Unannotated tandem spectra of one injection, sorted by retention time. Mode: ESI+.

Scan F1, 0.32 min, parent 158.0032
[78.9973,19],[97.0077,42],[106.9921,100],[125.0027,99],
[129.9791,2],[130.0080,3],[148.0185,3],[158.0035,3]

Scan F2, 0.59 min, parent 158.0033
[78.9974,18],[97.0078,45],[106.9921,100],[111.9682,2],
[125.0027,96],[129.9794,2],[130.0083,3],[158.0032,3]

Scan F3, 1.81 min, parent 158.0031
[78.9973,24],[97.0078,48],[106.9921,98],[125.0027,100],
[127.0078,2],[129.9785,2],[130.0081,3],[148.0185,2],
[158.0031,2]

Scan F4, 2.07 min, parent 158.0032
[78.9973,19],[97.0077,52],[106.9921,95],[125.0026,100],
[130.0081,2],[158.0033,3]

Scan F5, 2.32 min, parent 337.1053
[75.7737,6],[78.3784,17],[94.7432,6],[152.9756,6],
[200.3692,6],[287.5139,6],[313.5288,21],[337.1047,100]

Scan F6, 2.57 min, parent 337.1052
[57.8911,6],[110.0238,6],[122.1410,6],[241.1980,6],
[337.1046,100]

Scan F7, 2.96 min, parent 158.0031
[78.9973,19],[97.0078,45],[106.9921,99],[125.0027,100],
[130.0082,4],[148.0190,3],[158.0033,4]

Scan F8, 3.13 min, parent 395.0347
[51.9881,5],[313.6670,8],[349.0269,14],[352.0140,8],
[367.0392,100],[370.0270,7],[375.0955,7],[385.0490,66]

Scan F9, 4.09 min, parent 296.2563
[67.4953,5],[78.4187,13],[79.6803,6],[266.8519,5],
[296.2567,100]

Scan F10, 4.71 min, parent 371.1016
[65.8986,3],[66.9391,3],[71.9635,4],[73.0472,17],
[84.9066,4],[91.0575,35],[149.0458,4],[234.9300,4],
[235.2198,4],[268.2643,100],[268.9785,5],[277.8301,4],
[285.0109,33],[303.0210,5],[335.8894,4],[355.0705,12]

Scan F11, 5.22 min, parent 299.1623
[74.9034,4],[299.1625,100]

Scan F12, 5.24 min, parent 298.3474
[57.5128,4],[69.1343,5],[78.4540,11],[78.8755,5],
[131.2119,5],[180.4655,6],[180.5647,5],[249.5761,5],
[298.3476,100]

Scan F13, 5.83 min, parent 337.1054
[89.0601,7],[97.1017,6],[313.8067,9],[313.8431,9],
[337.1049,100]

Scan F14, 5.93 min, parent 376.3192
[68.0269,5],[77.0019,6],[153.9851,7],[200.8284,7],
[251.2624,7],[288.0934,7],[313.8268,24],[376.3190,100]

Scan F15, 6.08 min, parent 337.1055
[92.0769,6],[136.0021,6],[163.9685,7],[313.8490,19],
[337.1046,100]

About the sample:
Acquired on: Q Exactive
Study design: Untargeted LC-MS/MS profiling of plasma from patients with osteoarthritis. The runs are individual patient samples together with pooled QC and blanks, with no comparison groups.
Run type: blank
Title: 05122022 Osteoarthritis plasma
Tags: plasma, arthritis
Accession: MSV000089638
